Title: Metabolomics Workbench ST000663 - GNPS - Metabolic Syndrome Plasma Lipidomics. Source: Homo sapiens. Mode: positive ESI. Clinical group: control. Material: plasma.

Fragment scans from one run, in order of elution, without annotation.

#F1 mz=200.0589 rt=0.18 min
98.9700 100
139.9936 20
158.9870 10
116.9796 8
159.0242 7
56.9641 5
54.9855 5
71.9489 4
176.9958 3
158.0013 3
177.0322 2

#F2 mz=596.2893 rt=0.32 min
561.2201 100
217.0943 76
433.1814 75
173.0693 48
389.1573 45
155.0604 32
579.2366 25
451.1935 22
345.1348 19
235.1043 12
309.1132 10
323.1518 9
111.0372 5
261.1129 4
129.0478 4
590.4349 3
579.2077 2
451.2305 2

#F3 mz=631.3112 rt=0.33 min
631.3137 100
433.2068 74
217.1076 72
155.0700 39
173.0801 36
389.1802 31
477.2308 23
605.2787 23
622.8038 21
345.1534 20
261.1306 15
613.2331 14
587.2533 14
519.2457 10
614.2392 10
424.2008 10
613.7928 9
111.0440 9
413.1613 9
539.2653 9
316.1498 8
558.7751 7

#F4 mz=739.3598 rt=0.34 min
739.3627 100
433.2092 35
217.1061 31
649.3079 25
693.3298 21
605.2849 21
155.0677 16
173.0816 15
345.1538 12
721.8533 11
389.1819 10
477.2294 10
666.8309 10
721.2807 9
640.2977 8
730.8604 8
434.2085 7
561.2424 7
730.4151 6
424.1944 6
657.8132 6
650.2912 6

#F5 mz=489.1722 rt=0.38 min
292.8759 100
112.8957 58
308.8487 46
136.9404 30
234.9161 21
390.8516 20
210.8710 14
332.8939 10
316.9190 10
218.9415 8
428.9384 7
489.1651 6
414.9376 5
114.8932 3
226.9821 3
406.8286 3
294.8744 2
354.9774 2

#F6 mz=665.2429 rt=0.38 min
316.9201 100
529.1990 66
292.8753 63
582.9072 59
315.1370 53
566.7619 52
468.7770 52
136.9397 51
294.8766 48
472.8534 46
319.0068 44
112.8968 40
482.9249 40
138.9397 40
320.9129 38
647.2424 35
302.9414 31
566.8943 31
500.8785 31
218.9451 31
321.0084 31
511.1834 28

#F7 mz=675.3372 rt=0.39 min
615.2220 100
330.9665 53
112.8930 53
494.9311 49
421.0201 45
412.9323 45
576.9793 44
577.2239 40
675.3321 38
396.9550 37
166.9481 36
354.9763 35
234.9256 34
518.6734 33
319.0052 33
218.9454 32
276.9009 30
339.0023 30
657.1851 28
316.9240 26
314.9823 26
136.9372 26

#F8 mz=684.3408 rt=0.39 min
433.2083 100
422.0010 55
684.3364 43
292.8728 40
585.9734 27
405.9670 26
234.9176 25
316.9172 21
649.3138 21
208.0148 20
666.1067 19
420.6801 19
623.9006 18
598.6587 18
585.8170 18
332.8963 17
136.9401 16
421.8968 15
354.9843 14
339.0019 14
585.0061 13
318.9228 13

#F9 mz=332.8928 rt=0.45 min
136.9394 100
234.9160 68
332.8943 13

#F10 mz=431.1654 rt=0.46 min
234.9168 100
136.9399 80
332.8925 69
431.1689 43
370.9960 16
176.8750 6
356.9678 5
370.8381 3
333.1178 3
369.0027 3
251.1106 2
239.9982 2
348.9488 2

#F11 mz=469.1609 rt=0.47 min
469.1603 100
408.9387 31
406.9631 20
324.9107 13
371.0950 12
359.0691 10
424.7670 10
304.9576 8
289.0545 8
452.1696 7
114.8908 7
408.8955 6
136.9415 5
451.1602 5
234.9228 5
176.8766 4
112.8917 3
409.0554 3
406.9335 3
370.9740 3
160.9018 3
138.9408 3

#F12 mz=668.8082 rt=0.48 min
651.3055 100
651.3351 17
607.2782 17
606.2571 17
219.1739 10
218.1033 10
112.8947 5
160.1222 3

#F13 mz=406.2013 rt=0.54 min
346.0204 100
406.2020 23
212.1187 15
302.0307 15
284.0182 5
214.0526 5
389.1826 4
195.0897 4
313.1430 3
115.1217 3
324.0966 3
196.0385 2
240.0309 2

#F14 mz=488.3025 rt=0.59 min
488.2989 100
74.0970 33
428.0125 24
415.2200 10
281.1360 8
324.0971 6
119.0884 5
471.1596 4
236.0102 3

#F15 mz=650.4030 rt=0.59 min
650.4025 100
219.1717 95
415.2119 43
432.2351 21
454.1685 19
119.0855 18
453.1696 17
456.1883 7
397.2251 5
236.1457 4
133.0672 3
437.2063 3
437.1856 3

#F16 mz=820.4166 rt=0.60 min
406.2014 100
405.9572 23
453.1624 16
820.4082 10
454.1671 8
415.2126 8
784.1986 7
417.2159 5
212.1172 5
433.2309 4
406.2656 4
416.2231 4
454.1859 4
406.1168 3
406.2403 3
405.2126 2
453.1992 2
784.3032 2
437.1815 2

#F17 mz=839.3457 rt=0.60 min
453.1660 100
425.1331 30
839.3520 11
437.1949 7

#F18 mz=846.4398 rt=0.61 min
415.2102 100
432.2370 44
846.4407 15
119.0854 13
281.1382 11
135.0800 5
295.1175 3
397.2000 3

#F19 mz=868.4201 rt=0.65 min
453.1671 100
454.1713 95

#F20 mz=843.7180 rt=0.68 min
453.1635 100
415.2176 9
783.1926 7
416.2115 7
428.2920 6
429.2921 6
433.2457 6
429.2717 5
457.1781 5
456.1505 4
826.4463 4
455.1738 4
454.1609 3
119.0872 3
432.2441 2
429.2330 2
429.2539 2

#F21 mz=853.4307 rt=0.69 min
438.1961 100
437.1924 75
439.1974 68
453.1655 3

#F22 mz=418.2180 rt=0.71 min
418.2223 100
120.0894 81
119.0860 73
121.0912 26
133.0665 21
256.9656 13
122.0976 9
249.1105 8
267.1371 6
136.0822 5
109.0929 4
107.0837 4
129.0721 3
92.0557 3
283.1409 3
237.1646 2
69.0344 2
135.0745 2
133.0938 2
115.0538 2

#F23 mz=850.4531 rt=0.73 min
417.2174 100
416.2168 99
418.2216 80
434.2433 55
850.4553 54
415.2085 45
435.2475 41
419.2215 38
433.2393 38
119.0860 25
436.2561 21
432.2403 15
120.0889 13
438.2021 8
282.1443 7
281.1383 7
435.1685 7
453.1605 7
283.1479 6
135.0813 5
295.1165 4
436.1721 4

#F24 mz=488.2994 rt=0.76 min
488.3051 100
74.0983 64
119.0842 60
415.2092 47
102.1288 29
453.2281 24
411.1825 21
428.0199 18
428.8864 17
135.0807 13
208.9501 12
471.1730 12
318.9278 8
471.2236 7
237.9951 7
415.2428 7
411.2033 7
185.0958 6
59.0624 6
133.0675 5
367.9899 4
120.0262 3

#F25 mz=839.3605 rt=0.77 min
453.1671 100
425.1487 18
839.3552 14

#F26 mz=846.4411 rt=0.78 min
415.2114 100
432.2382 30
119.0859 10
846.4410 10
281.1385 7
135.0805 3

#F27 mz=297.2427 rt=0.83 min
279.2437 100
116.0534 78
148.0297 58
135.1151 57
121.1014 54
279.2266 50
195.9207 46
243.2141 34
183.1387 29
88.0242 26
93.0730 21
150.0300 20
149.0204 20
279.1295 18
67.0577 18
191.1800 15
109.1026 14
281.0651 9
158.9972 7
122.0330 6
83.0901 5

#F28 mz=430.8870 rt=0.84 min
430.8889 100
133.0648 60
413.1973 58
320.9170 48
98.9840 44
208.9531 37
279.1216 33
210.9529 26
318.9193 15
263.1259 14
414.1969 13
74.9999 10
110.9847 9
413.2536 7
320.9391 5
129.0551 3
119.0856 3

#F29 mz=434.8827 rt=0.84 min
417.2167 100
119.0857 40
120.0886 25
135.0801 19
434.8852 16
282.1419 15
283.1478 14
136.0858 13
137.0876 9
121.0915 7
281.1386 7
69.0347 6
98.9862 5
322.9269 5
107.0873 4
399.2077 4
134.0715 4
108.0868 4
210.9481 4
264.1280 3
133.0638 2
212.9457 2

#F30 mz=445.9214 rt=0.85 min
428.8915 100
318.9233 42
208.9541 37
98.9853 22
445.9189 8
429.2215 3
